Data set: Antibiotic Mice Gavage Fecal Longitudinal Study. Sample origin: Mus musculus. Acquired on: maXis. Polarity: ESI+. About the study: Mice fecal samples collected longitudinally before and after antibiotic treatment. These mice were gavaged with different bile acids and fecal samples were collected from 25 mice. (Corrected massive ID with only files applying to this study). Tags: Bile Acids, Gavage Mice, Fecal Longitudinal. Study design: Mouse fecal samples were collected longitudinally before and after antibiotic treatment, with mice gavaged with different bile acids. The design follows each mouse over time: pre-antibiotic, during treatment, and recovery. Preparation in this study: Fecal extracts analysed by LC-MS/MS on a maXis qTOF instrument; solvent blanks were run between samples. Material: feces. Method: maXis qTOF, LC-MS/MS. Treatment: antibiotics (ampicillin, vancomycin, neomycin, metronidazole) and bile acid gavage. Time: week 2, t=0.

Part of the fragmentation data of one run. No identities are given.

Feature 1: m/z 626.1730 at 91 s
623.0289 100
624.0305 23
116.0725 17
188.0708 16
622.0393 13
622.9468 12
311.1699 12
559.0278 11
622.0094 11
205.0993 10
414.9709 9
478.9796 9
353.9645 8
331.9554 8

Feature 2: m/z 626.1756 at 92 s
623.0303 100
624.0318 39
188.0698 16
541.0109 15
622.0381 14
205.0948 13
622.0133 12
243.0638 12
204.0877 9
138.0545 8
478.9932 8
542.0292 8
479.9825 7
351.9600 7

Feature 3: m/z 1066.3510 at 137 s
265.0930 100
397.1407 45
229.0710 32
529.1758 32
661.2243 21
204.0863 20
366.1448 18
793.2586 18
266.0979 13
361.1119 11
530.1840 11
97.0256 9
397.0900 7
398.1374 7

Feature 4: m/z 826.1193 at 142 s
622.0267 100
188.0696 79
205.0944 26
623.0239 16
274.0953 9
204.0829 9
189.0751 6
138.0534 5
163.0592 5
624.0294 5
366.1379 5
528.1892 4
621.9465 4
186.0800 4

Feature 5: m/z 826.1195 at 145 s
622.0292 100
188.0702 58
205.0968 18
623.0312 15
204.0882 11
138.0553 7
189.0737 7

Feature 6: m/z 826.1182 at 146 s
622.0303 100
188.0703 53
623.0336 18
205.0962 18
189.0710 7
204.0893 7
621.9569 6
138.0540 5
168.0647 5
366.1419 4

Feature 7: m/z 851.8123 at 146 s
274.0923 100
204.0869 94
366.1370 48
292.1032 38
229.1543 33
528.1891 18
138.0537 18
275.0962 16
126.0558 14
168.0675 14
657.2296 12
205.0867 10
454.1518 9
186.0782 9

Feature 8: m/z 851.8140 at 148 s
274.0914 100
204.0860 62
366.1376 62
292.1042 52
229.1557 25
168.0669 15
367.1458 13
275.0989 12
256.0840 11
167.0341 10
186.0763 10
293.1053 9
528.1973 8
657.2329 8

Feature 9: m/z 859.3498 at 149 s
204.0875 100
163.0604 58
366.1420 49
704.3461 42
173.0910 17
168.0648 15
274.0925 15
325.1141 13
528.1979 13
705.3508 12
205.0901 11
292.1023 10
501.2627 9
532.2640 8

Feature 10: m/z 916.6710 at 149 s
204.0853 100
274.0890 75
366.1399 54
292.1034 33
275.0985 15
657.2331 12
528.1726 9
454.1592 9
138.0483 8
205.0855 8
186.0756 7
875.3429 7
658.2377 6
167.0293 6

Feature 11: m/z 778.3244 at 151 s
204.0868 100
704.3413 47
163.0601 45
366.1364 45
173.0885 29
138.0529 20
532.2560 18
705.3497 15
168.0623 14
145.0479 14
501.2688 14
186.0760 13
528.1877 12
502.2741 9

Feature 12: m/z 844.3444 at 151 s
204.0862 100
163.0611 43
704.3461 31
173.0924 27
366.1421 25
168.0693 18
528.1924 12
295.1009 10
705.3456 9
325.1086 8
186.0709 8
532.2653 8
205.0915 8
138.0580 6

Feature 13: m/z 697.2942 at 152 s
324.1350 100
368.1272 67
204.0850 41
325.1374 24
369.1264 22
307.1116 20
163.0599 14
173.0909 7
205.0894 7
279.1199 6
366.1418 6
209.0893 6
308.1147 6
609.2865 5

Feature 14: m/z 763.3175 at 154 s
204.0867 100
324.1376 31
368.1255 29
163.0593 21
186.0765 21
173.0934 19
704.3515 19
366.1425 18
168.0624 13
138.0549 13
431.2132 12
705.3746 12
274.1370 10
205.0904 10

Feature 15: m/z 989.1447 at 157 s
324.1384 100
368.1272 40
204.0843 20
325.1413 18
307.1079 18
151.0858 14
369.1326 13
175.0844 11
324.0951 10
168.0692 10
366.1339 9
326.1454 8
138.0603 8
209.0883 6

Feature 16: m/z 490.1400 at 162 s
161.0588 100
193.0873 44
133.0649 26
162.0640 13
213.0336 6
230.1203 6
177.0532 6
84.0816 5
136.0746 5
146.0642 5
226.1204 5
239.0784 5
86.0951 5
213.0645 5

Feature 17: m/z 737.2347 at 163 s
324.1371 100
307.1145 33
325.1420 26
368.1314 23
174.0567 17
208.0618 16
106.0656 12
175.0851 10
151.0881 9
279.1151 8
204.0847 8
308.1105 6
369.1275 5
278.1276 5

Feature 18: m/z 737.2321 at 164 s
324.1374 100
307.1117 43
368.1292 25
325.1389 16
308.1162 15
279.1246 12
106.0651 11
209.0901 11
208.0640 11
160.0435 10
189.0733 10
204.0844 9
174.0577 8
175.0875 8

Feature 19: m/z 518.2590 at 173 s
213.1221 100
209.0914 67
310.1754 48
181.0983 31
177.0530 16
195.1113 14
167.1170 13
214.1285 11
182.1020 10
210.0983 10
116.0719 9
120.0786 9
241.0892 8
311.1821 8

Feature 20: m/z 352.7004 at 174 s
220.1186 100
136.0610 83
159.1132 36
146.0585 21
221.1206 20
276.1659 17
116.0701 15
174.0544 14
175.1175 10
243.1328 10
158.0939 10
249.0978 8
140.0717 7
185.0836 7

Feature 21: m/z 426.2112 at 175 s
244.1659 100
177.0551 73
217.0831 64
343.1675 35
181.0616 35
265.1157 22
213.1212 22
237.1244 21
245.1663 18
147.1106 15
245.0780 15
226.1552 15
216.1235 14
391.1849 12

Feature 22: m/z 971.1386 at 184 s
622.0262 100
350.1147 67
106.0649 24
192.0470 19
351.1201 15
160.0422 14
174.0544 13
623.0319 12
309.0983 6
352.1099 5
191.0792 4

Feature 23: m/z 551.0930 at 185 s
106.0651 100
333.0898 84
160.0427 67
191.0820 61
312.1015 60
259.0720 41
201.0657 38
249.0703 37
278.0505 29
277.0658 29
295.0764 28
267.0815 26
334.0940 20
146.0614 18

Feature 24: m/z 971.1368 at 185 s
622.0278 100
350.1158 86
106.0647 19
351.1164 18
192.0467 16
160.0437 16
174.0550 15
623.0325 14
333.0909 8
352.1111 7
191.0824 4

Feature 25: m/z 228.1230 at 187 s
183.0911 100
115.0521 15
184.0986 14
142.0623 12
168.0652 11
132.0801 11
182.0832 10
169.0659 6
143.0691 5
188.0698 4
84.0481 4

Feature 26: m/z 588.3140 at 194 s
310.1763 100
213.1246 69
166.0603 48
279.1469 39
311.1823 21
214.1270 15
249.1306 12
261.1304 11
268.0783 10
251.1502 10
116.0696 10
277.1261 10
126.0525 10
376.1914 9

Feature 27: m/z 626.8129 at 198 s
187.1068 100
624.0411 57
623.0297 51
213.1188 35
187.0733 22
300.1510 18
106.0671 13
274.1308 13
371.1844 13
268.0865 12
160.0383 12
177.0542 11
272.1521 10
205.0980 10

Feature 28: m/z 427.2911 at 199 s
184.0728 100
215.1396 97
104.1063 32
86.0939 21
216.1402 14
213.1214 13
116.0731 13
125.0017 12
162.0440 11
185.1625 11
180.0483 9
110.0659 9
132.0473 9
169.1309 8

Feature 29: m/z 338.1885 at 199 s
175.0382 100
207.0646 85
147.0439 55
119.0494 45
145.0282 29
177.0522 18
176.0400 14
208.0689 11
117.0344 9
148.0471 8
149.0582 7
179.0720 6
146.0607 4
164.0452 4

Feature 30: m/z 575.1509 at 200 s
188.0331 100
162.0541 35
231.1565 25
245.0775 16
189.0375 15
178.0496 13
190.0517 13
206.0403 11
139.1148 9
213.1258 9
208.0577 9
173.1015 7
178.0879 6
132.0419 6

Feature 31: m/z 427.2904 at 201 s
184.0725 100
215.1383 26
104.1080 16
86.0967 10
185.1629 9
124.9978 9
185.0755 7
212.1108 4
216.1396 4

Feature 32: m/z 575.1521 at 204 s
188.0357 100
162.0549 82
177.0544 51
190.0531 24
208.0583 16
189.0343 15
164.0327 15
206.0451 13
116.0698 10
222.0752 10
221.0971 9
202.0561 8
147.0452 8
201.1222 7

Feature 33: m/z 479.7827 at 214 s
209.0805 100
187.1439 81
215.1386 39
185.1638 34
181.0883 21
177.0570 19
210.0842 17
176.0942 17
149.0603 16
396.1982 15
425.2088 13
229.1197 13
230.1327 13
444.2097 13

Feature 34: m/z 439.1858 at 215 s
323.0937 100
184.0714 70
201.0577 58
147.0448 34
256.0589 32
145.0281 29
132.0677 27
206.1163 23
120.0793 23
291.0611 22
265.0863 20
292.0699 19
110.0715 17
220.1420 16

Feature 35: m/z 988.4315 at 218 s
639.3242 100
621.3119 68
263.1407 42
585.2908 32
622.3177 25
160.0422 22
555.2766 19
350.1182 15
470.2277 15
640.3186 15
556.2802 12
506.2556 12
359.1813 11
440.2186 10

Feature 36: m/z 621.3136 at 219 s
540.0053 100
477.9906 38
558.0172 32
455.9868 21
415.9667 20
475.9921 19
295.1614 18
541.0079 18
331.9557 18
393.9731 17
413.9754 13
177.0547 11
120.0818 9
263.1417 9

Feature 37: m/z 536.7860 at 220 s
263.1387 100
245.1501 98
273.1448 86
132.0680 20
246.1567 19
116.0697 18
177.0568 16
264.1391 16
535.2753 15
420.2215 15
208.0613 14
213.1167 14
203.1346 14
120.0836 13

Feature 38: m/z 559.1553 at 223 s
162.0544 100
190.0495 27
208.0603 13
163.0573 11
177.0574 5
213.1227 4

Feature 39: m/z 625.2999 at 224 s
622.0295 100
623.0320 38
187.1087 25
540.0057 17
120.0799 8
274.1198 8
541.0109 7
558.0160 6
222.0976 5
393.9688 5
477.9888 5
301.0675 4
177.0576 4
476.0021 4

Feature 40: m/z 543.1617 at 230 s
146.0598 100
174.0530 26
177.0562 15
162.0536 15
192.0642 14
147.0619 12
208.0569 8
183.1504 6
120.0783 5
206.0837 4
211.1444 4

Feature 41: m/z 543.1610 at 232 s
146.0595 100
174.0546 26
162.0540 14
175.0386 8
192.0619 7
177.0569 7
147.0638 6
190.0488 6
109.0301 5
127.0357 5
193.0763 5
208.0620 4

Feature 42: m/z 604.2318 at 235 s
177.0531 100
265.1531 33
266.1543 18
263.1373 17
229.1570 14
110.0711 13
178.0638 12
187.1102 12
264.1375 12
207.0670 11
145.0278 10
171.1161 10
327.1626 10
208.0612 10

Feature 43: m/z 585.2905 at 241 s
166.0503 100
295.1648 19
585.2960 15
138.0542 15
297.1599 14
120.0795 11
213.1244 9
541.2622 8
558.0132 8
325.1455 8
167.0537 7
116.0711 6
207.0679 6
261.1258 6

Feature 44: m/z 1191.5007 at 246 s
498.2891 100
462.2654 53
480.2769 27
1111.5470 25
481.2765 19
516.2980 17
366.1349 17
1112.5349 16
463.2755 15
1014.5850 14
207.0640 14
499.2986 14
1013.5668 12
208.0631 12

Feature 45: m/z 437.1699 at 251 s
378.0943 100
420.1418 22
349.0676 21
379.1020 17
204.1043 12
293.1832 8
147.0437 8
318.0516 8
421.1484 8
348.0826 8
366.0996 6
316.0630 6
334.0725 6
213.1225 5

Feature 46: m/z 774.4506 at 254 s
480.2797 100
481.2812 49
498.2861 42
462.2709 39
482.2838 18
499.2888 17
517.3074 14
207.0649 13
260.1814 9
209.0795 9
126.0221 9
208.0668 8
463.2874 7
464.2744 7

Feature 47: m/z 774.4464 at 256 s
480.2760 100
462.2603 32
482.2704 18
463.2737 15
481.2844 14
498.2897 14
516.3069 12
177.0525 11
499.2977 10
207.0654 9
136.0716 8
229.1503 8
155.1174 7
310.1836 7

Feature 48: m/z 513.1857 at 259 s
177.0542 100
145.0281 18
126.0215 13
178.0577 9
337.2520 6
462.2691 6
227.1784 5
353.2414 4
208.0625 4

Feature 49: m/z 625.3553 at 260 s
622.0272 100
623.0322 38
540.0037 14
477.9837 7
415.9722 4

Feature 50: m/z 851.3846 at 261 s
177.0539 100
265.1541 77
441.1995 57
411.1938 42
235.1440 29
442.2075 15
412.1948 15
266.1566 11
291.1355 9
178.0573 9
147.0429 8
261.1225 5
443.2057 5
236.1481 5

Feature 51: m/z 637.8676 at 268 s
227.1754 100
326.2441 44
207.0651 26
199.1800 26
228.1740 19
199.1430 15
425.3077 14
327.2396 13
177.0502 13
229.1528 13
200.1879 13
489.2922 12
503.3017 12
521.3065 11

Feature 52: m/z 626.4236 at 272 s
623.0304 100
624.0334 38
626.4247 19
541.0157 13
115.0877 11
185.1264 11
513.3381 10
298.2065 10
216.1324 9
622.0295 9
215.1326 8
462.2687 8
177.0534 8
608.4164 8

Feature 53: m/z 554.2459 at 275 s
554.2433 100
536.2348 19
177.0587 16
295.1819 13
136.0803 13
293.2121 11
267.1709 11
147.1114 10
161.1000 9
213.1184 9
394.1648 9
221.1524 9
174.0708 8
323.0874 8

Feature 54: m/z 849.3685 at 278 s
439.1839 100
177.0549 80
323.0903 28
585.2249 23
440.1910 22
147.0441 21
411.1925 20
615.2332 16
586.2228 13
587.2372 9
616.2350 7
557.2332 7
341.1142 7
178.0615 6

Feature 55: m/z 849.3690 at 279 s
177.0547 100
439.1842 88
585.2217 34
323.0881 31
147.0447 26
326.2331 24
615.2338 23
411.2009 21
413.2776 18
282.1828 17
178.0567 13
440.1903 13
587.2408 11
169.1025 10

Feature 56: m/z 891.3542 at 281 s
177.0556 100
291.1338 52
415.1344 22
181.0476 21
387.1456 14
579.1931 14
178.0594 12
207.0667 12
416.1394 12
439.1962 11
433.1494 11
417.1443 11
292.1314 10
565.2125 10

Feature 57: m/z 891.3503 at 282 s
177.0547 100
291.1343 58
387.1470 18
181.0503 15
415.1323 15
579.1809 14
263.0963 13
873.3549 11
433.1530 11
609.2012 11
381.1336 10
566.2131 10
167.0664 8
439.1933 8

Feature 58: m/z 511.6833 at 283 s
160.0416 100
397.3110 40
333.0923 39
114.0359 23
191.0881 19
381.1544 17
184.0701 17
161.0471 14
162.0415 13
324.1335 13
106.0656 13
398.3083 11
315.1865 10
334.1016 10

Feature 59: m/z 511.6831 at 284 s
160.0416 100
333.0853 42
177.0584 32
397.3113 27
324.1390 26
191.0849 22
381.1581 21
315.2336 21
259.0656 20
333.2025 18
174.0615 14
184.0686 14
203.0996 13
114.0332 12

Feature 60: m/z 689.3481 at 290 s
192.0653 100
146.0604 39
174.0550 19
462.2689 18
126.0201 17
480.2757 16
337.2502 13
263.1407 10
193.0669 7
162.0515 6
463.2568 6
193.0864 6
104.1042 5
147.1150 5

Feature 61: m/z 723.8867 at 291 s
217.1175 100
177.0569 12
218.1251 11
228.1348 8
715.4543 6
341.1975 6
219.1090 6
462.2707 5
601.3698 5
311.2137 5
462.2291 5
137.1304 4
86.0936 4
336.1059 4

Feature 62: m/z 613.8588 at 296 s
177.0543 100
439.1861 21
316.1136 19
245.0756 16
178.0571 11
440.1855 9
165.0906 8
429.1905 7
232.1399 7
441.1901 7
571.3911 6
387.1901 5
341.1196 5
317.1120 5

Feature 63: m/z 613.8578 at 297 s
177.0543 100
316.1132 46
439.1874 34
178.0560 18
245.0766 14
429.1988 13
165.0921 9
571.3897 8
611.3295 6
185.1286 6
430.1985 6
440.1831 5
203.1112 5
213.1612 5

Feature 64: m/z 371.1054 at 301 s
228.0473 100
182.0597 11
229.0491 11
230.0462 10
194.0613 7
195.0630 6
159.0283 6
116.0735 5

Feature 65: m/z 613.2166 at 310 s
177.0541 100
145.0282 17
437.1706 14
178.0560 12
378.0966 7
246.1132 6
420.1559 6
107.0852 5
438.1694 5
359.1955 5
379.1050 4

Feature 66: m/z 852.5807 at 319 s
379.2957 100
361.2831 50
380.3004 24
362.2890 10
229.1560 5
359.2310 4

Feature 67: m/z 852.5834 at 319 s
379.2949 100
361.2828 52
380.2979 22
362.2877 13
229.1542 9
365.3140 5

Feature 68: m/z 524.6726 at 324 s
160.0428 100
333.0914 25
259.0695 17
106.0657 12
114.0378 12
506.3230 11
201.0646 11
165.0936 10
367.3006 10
227.1781 9
293.1375 8
305.0991 7
348.2521 7
161.0464 7

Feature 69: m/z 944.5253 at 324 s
441.3724 100
423.3575 98
424.3683 37
442.3780 31
405.3546 19
159.0283 18
129.0571 16
203.1797 16
141.0222 15
599.3988 13
233.1871 12
217.1934 12
147.0631 12
163.0587 11

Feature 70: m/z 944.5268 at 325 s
423.3657 100
441.3705 93
442.3791 40
424.3640 24
147.0652 21
195.1777 16
141.0168 16
189.1644 14
217.1928 14
379.2996 13
599.4020 13
221.1867 13
135.1138 12
309.1187 12

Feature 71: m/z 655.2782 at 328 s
655.2761 100
165.0938 14
461.2724 12
177.0573 5
187.1463 5
199.1571 5
479.2947 5
151.1169 5
213.1176 4
333.1207 4
293.2826 4
481.2881 4
441.3397 4
463.2786 4

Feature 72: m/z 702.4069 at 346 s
333.1806 100
334.1872 20
474.2516 12
229.1506 11
287.1734 8
587.3458 6
475.2674 5

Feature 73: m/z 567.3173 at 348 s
226.0854 100
198.0906 60
151.0746 20
339.1708 16
227.0897 12
199.0962 6
191.1041 5
283.1803 5
340.1708 5
116.0703 5
229.1554 5
311.1772 5
105.0692 4

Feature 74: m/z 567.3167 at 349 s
226.0847 100
198.0907 57
227.0907 13
199.0960 12
116.0669 10
229.1540 6
170.1006 5
339.1742 5
311.1748 5
86.0941 5
281.1416 5
177.0914 4
167.0714 4

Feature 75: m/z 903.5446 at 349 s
589.2952 100
590.3006 47
417.3373 21
591.2979 15
589.2369 10
177.0505 9
183.1482 9
211.1449 8
245.1331 7
556.3114 7
399.3223 6
409.3148 6
217.1435 6
513.2657 5

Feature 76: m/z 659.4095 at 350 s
659.4140 100
657.4001 10
657.3522 8
501.3000 8
163.1467 7
165.0782 7
339.2367 7
205.1581 7
147.1180 6
109.0291 6
280.1472 6
176.1351 5
502.3445 5
481.3412 5

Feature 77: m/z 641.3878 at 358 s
151.0755 100
175.0751 21
467.3106 12
191.1056 12
217.0876 9
465.2877 8
152.0807 7
165.0912 6
205.1242 6
291.0886 6
177.0871 6
389.3016 5
247.0982 4
429.3267 4

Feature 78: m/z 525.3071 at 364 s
184.0760 100
269.1638 45
185.0763 16
297.1660 6
126.0239 5
217.0908 4

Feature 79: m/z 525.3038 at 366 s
184.0746 100
269.1668 22
185.0784 17
270.1684 6
199.1811 4
160.0437 4

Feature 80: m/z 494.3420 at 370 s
184.0720 100
123.0429 68
333.2415 52
494.3489 42
144.1029 18
334.2453 17
185.0731 14
435.2752 9
305.2411 9
85.0282 8
372.1474 7
87.0997 7
149.1053 5
240.1476 5

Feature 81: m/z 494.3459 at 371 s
123.0438 100
184.0747 84
494.3497 46
333.2429 41
85.0278 36
334.2460 15
305.2501 11
120.0788 9
144.1011 8
125.0004 7
435.2749 7
111.0438 5
149.0576 4
129.0770 4

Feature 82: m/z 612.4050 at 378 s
137.0599 100
417.3301 20
401.3416 19
383.3309 18
161.0559 14
277.0753 14
233.0837 12
203.0724 11
177.0889 10
399.3367 9
418.3352 9
141.0184 9
135.1187 9
138.0640 8

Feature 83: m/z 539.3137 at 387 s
483.2491 100
104.1067 50
146.9816 8
337.2769 5
484.2599 5

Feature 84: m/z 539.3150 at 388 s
483.2476 100
104.1073 50
146.9809 8
484.2503 7

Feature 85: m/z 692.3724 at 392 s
692.3680 100
197.0781 9
177.0522 8
229.1556 7
196.1304 6
505.3351 5
344.1959 5
212.1523 5
395.2617 5
487.3092 4
198.0857 4
211.1444 4
248.1310 4
113.0494 4

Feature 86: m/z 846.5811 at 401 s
518.3187 100
519.3159 28
459.2503 25
104.1067 25
520.3257 6
105.1099 4

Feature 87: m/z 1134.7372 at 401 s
496.3398 100
497.3420 22
518.3204 18
498.3416 8
104.1042 7

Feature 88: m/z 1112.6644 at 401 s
496.3397 100
497.3431 27
518.3232 11
104.1051 5
519.3204 4

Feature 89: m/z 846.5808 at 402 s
518.3192 100
104.1055 22
519.3215 22
459.2478 20
460.2444 8
520.3271 7
177.0892 4

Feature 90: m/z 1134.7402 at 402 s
496.3369 100
497.3402 34
518.3199 17
496.2795 6
498.3353 5
184.0701 5
519.3243 4

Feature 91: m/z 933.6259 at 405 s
496.3422 100
497.3421 27
184.0768 21
438.2955 10
104.1080 9
478.3364 6
496.2831 5
